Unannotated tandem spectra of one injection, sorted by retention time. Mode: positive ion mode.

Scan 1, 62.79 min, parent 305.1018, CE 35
{"productMz": [203.0010],
 "relInt": [100]}

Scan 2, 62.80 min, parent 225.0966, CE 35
{"productMz": [209.0697, 208.1109, 207.0764, 197.0120, 193.0811, 189.0567, 183.9403, 183.1965, 179.0395, 165.0732, 163.0808, 147.0196, 104.9806],
 "relInt": [25, 8, 100, 19, 4, 15, 21, 11, 14, 15, 3, 5, 4]}

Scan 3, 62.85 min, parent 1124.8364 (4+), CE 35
{"productMz": [1591.7131, 1535.9200, 1534.9420, 1533.9955, 1428.1979, 1426.6630, 1425.7183, 1379.6021, 1378.7322, 1248.1575, 1061.6292, 1023.9855, 1023.1870, 869.4218, 812.8629, 714.9890, 714.2528, 713.5828, 704.0469, 681.3098, 657.1178, 656.2665, 647.5730, 600.2046],
 "relInt": [8, 30, 100, 24, 4, 4, 6, 6, 7, 3, 10, 10, 9, 4, 3, 6, 14, 22, 3, 3, 13, 13, 4, 3]}

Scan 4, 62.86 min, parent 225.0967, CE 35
{"productMz": [209.1156, 208.0552, 207.0670, 197.0283, 189.0970, 183.8804, 182.7862, 181.0856, 179.0925, 167.0744, 165.0468, 146.9977, 126.9810, 123.0328, 105.0223],
 "relInt": [25, 7, 100, 20, 9, 27, 8, 4, 14, 4, 9, 3, 4, 3, 5]}

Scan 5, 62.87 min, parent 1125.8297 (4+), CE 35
{"productMz": [1593.0774, 1536.3824, 1535.4983, 1428.7510, 1427.6151, 1426.7823, 1380.1282, 1379.4230, 1062.1785, 1024.6165, 1023.9415, 870.2477, 715.0212, 714.2867, 713.6195, 705.2631, 657.8251, 657.1250, 600.5437],
 "relInt": [7, 100, 70, 3, 7, 4, 7, 7, 7, 15, 11, 6, 10, 23, 11, 6, 4, 15, 4]}

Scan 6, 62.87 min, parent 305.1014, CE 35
{"productMz": [202.9834],
 "relInt": [100]}

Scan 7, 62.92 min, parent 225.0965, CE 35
{"productMz": [208.9453, 208.0382, 207.0646, 197.0535, 188.9765, 183.8936, 182.9847, 181.0363, 179.1540, 165.0443, 147.1414, 122.9290, 105.0249],
 "relInt": [29, 11, 100, 21, 8, 20, 12, 5, 19, 15, 8, 3, 4]}

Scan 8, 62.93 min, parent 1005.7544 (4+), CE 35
{"productMz": [1371.1154, 1234.7062, 1228.8611, 1218.5731, 1198.7363, 1179.4285, 1150.0347, 1143.5566, 1142.9238, 1141.8088, 1130.5767, 1092.7385, 1092.0061, 1081.4893, 1079.8663, 1064.3745, 1045.4025, 1017.8073, 985.6306, 961.5522, 957.3281, 948.1664, 928.7009, 927.9357, 923.7131, 917.3617, 914.3003, 843.3783, 813.3029, 777.1119, 713.0431, 685.8159, 681.3708, 630.3688, 625.7736, 519.3076],
 "relInt": [23, 18, 53, 20, 26, 24, 14, 18, 36, 100, 75, 28, 54, 37, 15, 19, 14, 30, 28, 24, 22, 23, 17, 17, 46, 16, 30, 16, 14, 21, 14, 18, 34, 25, 25, 16]}

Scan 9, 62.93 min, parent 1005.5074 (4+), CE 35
{"productMz": [1370.7101, 1349.9637, 1277.6268, 1229.3962, 1227.7715, 1195.3109, 1185.9460, 1142.3831, 1141.3123, 1130.3630, 1129.7107, 1128.6062, 1092.9685, 1091.9189, 1090.8606, 1081.2029, 987.3273, 986.2502, 985.5325, 947.5175, 929.0216, 923.5162, 916.9520, 843.1677, 795.5438, 782.8657, 777.9150, 776.8824, 759.4229, 751.3851, 731.2618, 699.4023, 681.1962, 591.4589, 539.7860, 310.8736],
 "relInt": [18, 14, 16, 16, 77, 17, 21, 17, 22, 20, 16, 13, 26, 78, 24, 72, 25, 12, 100, 30, 14, 19, 32, 58, 12, 18, 19, 18, 12, 13, 22, 19, 18, 24, 14, 13]}

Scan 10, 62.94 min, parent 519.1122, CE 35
{"productMz": [501.1615, 475.1037, 433.0566, 271.0768],
 "relInt": [6, 3, 22, 100]}

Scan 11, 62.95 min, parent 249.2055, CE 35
{"productMz": [231.0967, 221.0515, 205.0341, 202.9844, 193.1164, 188.9431, 174.8992, 172.9695, 132.9083, 116.9620, 114.8815, 100.9359],
 "relInt": [27, 4, 3, 6, 3, 4, 6, 100, 3, 10, 35, 4]}

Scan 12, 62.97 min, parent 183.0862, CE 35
{"productMz": [164.9422, 147.0083, 141.8803, 128.9854, 110.9869, 68.9660],
 "relInt": [100, 60, 8, 10, 4, 4]}

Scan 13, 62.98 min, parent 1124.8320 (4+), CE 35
{"productMz": [1648.9554, 1592.2968, 1536.7789, 1535.8595, 1535.0951, 1534.2208, 1428.9430, 1427.6378, 1426.4521, 1379.8414, 1378.7106, 1023.8154, 870.2019, 714.8603, 714.0500, 713.1917, 705.1420, 699.8638, 657.0120, 655.8221, 599.5026, 590.9117],
 "relInt": [4, 7, 4, 29, 100, 22, 6, 8, 7, 6, 12, 26, 7, 3, 26, 8, 6, 4, 21, 4, 6, 4]}

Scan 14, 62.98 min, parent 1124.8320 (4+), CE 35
{"productMz": [1592.6115, 1536.8971, 1535.6539, 1534.6732, 1429.0344, 1427.6439, 1426.7233, 1425.6674, 1379.3545, 1061.9824, 1023.8987, 870.2854, 715.0493, 714.2554, 713.6329, 705.0638, 704.4050, 657.7781, 657.0465, 656.0717, 600.1133],
 "relInt": [10, 7, 100, 29, 3, 5, 5, 4, 18, 3, 20, 5, 8, 22, 17, 4, 3, 3, 18, 3, 8]}

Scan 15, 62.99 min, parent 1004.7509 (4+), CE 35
{"productMz": [1385.4254, 1372.2423, 1276.6672, 1228.0298, 1219.0685, 1215.8848, 1215.0664, 1177.6392, 1169.0544, 1142.0557, 1129.4277, 1093.3130, 1092.5293, 1081.7845, 1079.5684, 1045.9397, 1045.0717, 1018.9524, 1017.4369, 997.1763, 987.2942, 985.7745, 985.1708, 947.8186, 931.0459, 921.6257, 918.6956, 917.9888, 917.2740, 915.1478, 914.2871, 843.1002, 822.5825, 810.5962, 789.2308, 777.0311],
 "relInt": [12, 16, 22, 18, 16, 12, 24, 13, 36, 20, 14, 19, 33, 39, 28, 20, 15, 24, 15, 12, 18, 100, 34, 55, 14, 12, 20, 12, 37, 33, 12, 23, 12, 46, 16, 13]}

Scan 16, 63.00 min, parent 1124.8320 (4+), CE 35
{"productMz": [1593.4781, 1592.5635, 1537.3549, 1536.4127, 1535.6417, 1534.9238, 1504.3513, 1428.7303, 1427.8451, 1426.9801, 1380.3375, 1379.4938, 1201.5466, 1062.9747, 1024.8538, 1024.1608, 870.7292, 870.1245, 715.0765, 714.1929, 713.2587, 705.2879, 658.5840, 657.5345, 656.7005, 648.0848, 600.0721],
 "relInt": [7, 6, 7, 75, 100, 9, 3, 4, 6, 5, 12, 10, 3, 3, 7, 17, 4, 4, 13, 32, 6, 7, 4, 15, 10, 5, 8]}

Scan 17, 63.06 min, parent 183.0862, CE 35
{"productMz": [165.0339, 146.9508, 141.9691, 129.0077, 110.9861],
 "relInt": [100, 58, 8, 10, 3]}

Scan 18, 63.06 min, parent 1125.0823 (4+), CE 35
{"productMz": [1593.4752, 1592.6549, 1591.8444, 1537.0485, 1536.0023, 1535.2323, 1534.4932, 1428.7913, 1427.7299, 1426.7913, 1380.3617, 1379.4734, 1378.4410, 1061.7939, 1023.7305, 870.5143, 869.5942, 812.3038, 715.0560, 714.3926, 713.6276, 705.0513, 699.8585, 657.4205, 656.5215, 648.6914, 647.9843, 642.5178, 600.1959, 591.3113, 590.5463, 542.7032],
 "relInt": [4, 8, 8, 6, 75, 100, 80, 6, 8, 8, 4, 15, 9, 11, 48, 9, 7, 3, 3, 30, 55, 7, 4, 6, 32, 3, 12, 3, 9, 4, 5, 5]}

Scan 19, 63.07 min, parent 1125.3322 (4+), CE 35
{"productMz": [1592.8120, 1536.7882, 1535.8524, 1535.0880, 1534.2014, 1429.8051, 1427.7341, 1426.6848, 1380.2778, 1379.5082, 1378.4349, 1024.0366, 870.3308, 869.5386, 714.9247, 714.1470, 713.4069, 705.4813, 704.7663, 657.0637, 600.4210, 599.5577],
 "relInt": [3, 9, 69, 100, 6, 3, 6, 5, 4, 17, 7, 34, 5, 5, 7, 44, 14, 6, 6, 21, 5, 6]}

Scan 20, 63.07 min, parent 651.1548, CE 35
{"productMz": [634.3095, 633.2167, 566.0968, 520.0877, 519.0974, 476.2784, 434.0540, 313.8667, 272.0810, 271.1040],
 "relInt": [5, 3, 9, 96, 32, 4, 6, 3, 97, 100]}

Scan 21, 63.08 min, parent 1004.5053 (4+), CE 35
{"productMz": [1415.0380, 1279.9128, 1250.6599, 1228.2786, 1227.5806, 1215.9264, 1199.7104, 1169.6289, 1168.8225, 1142.5304, 1141.2585, 1132.3127, 1130.4009, 1092.2753, 1091.1349, 1083.1448, 1081.7681, 1080.9501, 1079.3159, 1062.3542, 1044.1838, 986.9360, 985.7722, 977.2896, 949.9580, 948.0984, 923.2311, 918.6235, 917.4778, 914.5941, 868.4243, 843.4313, 801.2502, 664.3464, 546.2949, 519.3067],
 "relInt": [16, 12, 15, 20, 35, 14, 20, 31, 14, 55, 18, 20, 38, 46, 17, 27, 40, 100, 19, 30, 21, 24, 35, 13, 19, 14, 15, 16, 25, 61, 45, 21, 31, 19, 16, 16]}

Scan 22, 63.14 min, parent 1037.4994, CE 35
{"productMz": [1019.4083, 1018.7502, 1001.2610, 983.4812, 933.2153, 861.4484, 839.3459],
 "relInt": [83, 17, 100, 5, 5, 5, 16]}

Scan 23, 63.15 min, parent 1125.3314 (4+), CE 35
{"productMz": [1592.9528, 1592.0175, 1535.8187, 1534.9696, 1428.9272, 1427.6039, 1426.5505, 1425.6818, 1379.7567, 1378.8773, 1312.4524, 1061.9941, 1024.9058, 1023.9824, 1023.3680, 870.5408, 714.4918, 713.6450, 705.4648, 704.6523, 657.0154],
 "relInt": [5, 5, 100, 76, 3, 7, 5, 3, 10, 9, 3, 4, 5, 20, 8, 4, 25, 30, 8, 4, 21]}

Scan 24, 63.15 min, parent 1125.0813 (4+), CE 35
{"productMz": [1592.8464, 1592.2424, 1536.3383, 1535.5260, 1534.6068, 1428.6293, 1427.7290, 1426.5210, 1425.6952, 1379.8136, 1378.9666, 1061.7107, 1024.0200, 1023.3489, 869.8678, 715.2395, 714.3777, 713.6447, 704.8783, 657.2416, 656.3483, 647.4901, 600.4532, 599.7153],
 "relInt": [4, 9, 15, 100, 75, 4, 9, 6, 5, 5, 13, 4, 23, 17, 8, 4, 25, 26, 7, 19, 7, 5, 5, 5]}

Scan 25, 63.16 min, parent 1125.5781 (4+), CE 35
{"productMz": [1592.8109, 1536.8698, 1535.8801, 1535.0708, 1427.7292, 1426.7631, 1379.8961, 1379.1564, 1061.9581, 1025.1294, 1024.2192, 869.9828, 714.4885, 713.6562, 705.3767, 704.6042, 657.3242, 656.6666, 648.1483],
 "relInt": [5, 8, 100, 34, 5, 5, 12, 7, 5, 3, 22, 5, 24, 22, 3, 4, 7, 8, 4]}

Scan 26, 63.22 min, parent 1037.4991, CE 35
{"productMz": [1019.3962, 1018.5938, 1001.1965, 839.1320],
 "relInt": [100, 14, 55, 7]}

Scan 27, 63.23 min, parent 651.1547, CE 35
{"productMz": [565.0751, 519.1409, 475.1562, 433.1460, 271.0720],
 "relInt": [5, 64, 3, 4, 100]}

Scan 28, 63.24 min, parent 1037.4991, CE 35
{"productMz": [1020.4766, 1019.7739, 1002.2262, 858.0609, 840.3207],
 "relInt": [100, 14, 75, 4, 8]}

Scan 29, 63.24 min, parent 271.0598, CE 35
{"productMz": [253.2067, 252.2322, 243.0996, 241.9868, 239.0876, 235.1242, 229.0615, 227.0812, 225.0304, 223.0673, 213.0981, 211.0878, 203.1176, 197.0632, 193.1178, 174.9173, 171.0541, 163.0928, 153.9855, 152.9736, 147.1176, 145.0416, 138.9748, 120.9555, 119.0025, 96.9446],
 "relInt": [99, 9, 17, 4, 6, 6, 34, 3, 20, 3, 3, 6, 63, 5, 6, 3, 4, 8, 4, 100, 7, 14, 4, 5, 11, 4]}

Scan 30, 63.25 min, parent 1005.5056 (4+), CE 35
{"productMz": [1463.4510, 1283.5719, 1227.5911, 1218.3407, 1198.7668, 1169.4363, 1143.0035, 1142.0690, 1130.7522, 1129.9645, 1128.5133, 1092.8779, 1091.7576, 1084.4115, 1081.2621, 1079.7491, 1078.3318, 1018.5822, 1017.8549, 987.2939, 985.4946, 983.0687, 929.9272, 918.3887, 917.6315, 908.8704, 886.7175, 867.4095, 843.5746, 810.3146, 802.2179, 798.8989, 797.5698, 744.8594, 675.2205, 489.4703],
 "relInt": [12, 24, 47, 19, 34, 20, 19, 18, 29, 19, 13, 23, 63, 15, 100, 31, 41, 12, 19, 17, 49, 27, 11, 16, 46, 16, 18, 25, 18, 18, 13, 12, 11, 17, 10, 18]}

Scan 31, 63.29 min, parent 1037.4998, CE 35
{"productMz": [1019.3190, 1018.4563, 1001.2920, 983.2118, 839.2335],
 "relInt": [100, 9, 37, 3, 5]}

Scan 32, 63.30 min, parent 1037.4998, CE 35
{"productMz": [1020.4192, 1019.8060, 1002.6776, 1002.0774, 984.4491],
 "relInt": [100, 35, 17, 49, 9]}

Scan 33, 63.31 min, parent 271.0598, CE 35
{"productMz": [271.0573, 253.1299, 243.0790, 239.0088, 234.9912, 229.0202, 226.9999, 224.9939, 211.0077, 203.0709, 201.0148, 197.0103, 193.1960, 187.0680, 185.1655, 182.9836, 175.0235, 173.0581, 170.9569, 163.0947, 160.9759, 155.1890, 154.0177, 152.9840, 144.9935, 142.8957, 120.8619, 118.9935],
 "relInt": [100, 25, 3, 2, 1, 12, 1, 10, 4, 21, 1, 1, 2, 2, 1, 1, 1, 1, 1, 2, 1, 1, 3, 32, 4, 1, 2, 5]}

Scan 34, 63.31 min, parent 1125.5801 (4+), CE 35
{"productMz": [1592.9401, 1592.0231, 1536.0492, 1535.2784, 1534.6263, 1428.8665, 1427.6515, 1426.5731, 1380.2014, 1379.3842, 1062.3668, 1024.2036, 870.6018, 714.4277, 713.6913, 657.4884, 656.6714, 648.2752],
 "relInt": [7, 3, 100, 36, 11, 4, 4, 5, 5, 12, 5, 27, 5, 26, 19, 12, 8, 3]}

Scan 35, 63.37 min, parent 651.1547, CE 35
{"productMz": [565.0861, 519.1058, 433.0831, 271.0822],
 "relInt": [5, 62, 5, 100]}

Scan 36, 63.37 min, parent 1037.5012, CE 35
{"productMz": [1020.3761, 1002.4171, 1001.5939],
 "relInt": [100, 31, 8]}

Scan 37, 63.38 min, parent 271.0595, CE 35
{"productMz": [271.0562, 253.0807, 252.1154, 243.1267, 239.2544, 230.0609, 229.1003, 226.1993, 225.1051, 223.1982, 215.0400, 211.2285, 203.0570, 196.9522, 192.9139, 185.1857, 163.0955, 157.0283, 153.9765, 152.9707, 146.9098, 145.0767, 125.0877, 121.0450, 119.0368],
 "relInt": [100, 27, 4, 4, 2, 1, 11, 2, 6, 2, 2, 2, 17, 1, 2, 1, 2, 1, 2, 40, 2, 4, 2, 3, 4]}

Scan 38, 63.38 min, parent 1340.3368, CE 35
{"productMz": [1323.1838, 1277.2617, 1276.3552, 1264.5255, 1250.4991, 1248.6052, 1232.5464, 1231.4972, 1228.7280, 1227.9321, 1215.9924, 1214.8794, 1178.1912, 1177.2444, 1175.9275, 1131.3994, 1130.5217, 1128.8899, 1080.9569, 1079.3496, 1063.1598, 1045.2318, 1044.1759, 1043.3387, 1036.4868, 1035.5555, 1017.4612, 1004.7584, 778.3169, 777.1256, 776.0979, 759.2507, 629.1031, 628.0704, 611.1608, 495.0324],
 "relInt": [13, 47, 25, 27, 11, 12, 11, 11, 29, 26, 25, 67, 13, 51, 11, 11, 100, 19, 44, 30, 15, 73, 39, 12, 14, 13, 11, 11, 28, 76, 28, 14, 34, 17, 15, 12]}

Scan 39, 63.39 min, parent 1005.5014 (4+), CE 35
{"productMz": [1370.9092, 1347.3114, 1229.1184, 1228.3901, 1214.6725, 1177.0204, 1169.0521, 1142.6775, 1141.7869, 1130.8013, 1130.0132, 1128.4790, 1092.3071, 1091.2207, 1084.6436, 1082.1113, 1081.2866, 1080.2974, 1079.1902, 1045.3744, 995.6138, 985.9111, 964.9637, 948.1028, 923.9021, 923.2325, 917.3611, 914.5597, 899.2141, 895.6238, 871.2655, 868.5688, 810.6178, 786.2867, 781.8794, 709.4056],
 "relInt": [56, 18, 25, 50, 21, 17, 60, 58, 34, 22, 34, 43, 33, 94, 23, 29, 25, 32, 75, 25, 35, 46, 36, 49, 75, 31, 100, 68, 23, 29, 26, 21, 25, 31, 18, 30]}

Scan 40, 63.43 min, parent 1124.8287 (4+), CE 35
{"productMz": [1592.4366, 1536.0437, 1535.0538, 1534.1036, 1427.9723, 1379.7111, 1378.6552, 1048.3145, 1023.3555, 870.5377, 713.9629, 713.1370, 705.1468, 704.3063, 657.3733, 656.6829, 648.1256, 634.2863],
 "relInt": [5, 12, 100, 28, 7, 5, 11, 4, 9, 4, 23, 12, 8, 4, 6, 16, 4, 4]}

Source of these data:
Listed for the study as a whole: Petroselinum crispum, blank sample
Acquired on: LTQ-FT (Thermo Fisher Scientific)
This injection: cultivar: Paramount; treatment: greenhouse grown, 15N labeled; tissue: shoot
Data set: LC-MS analysis of parsley
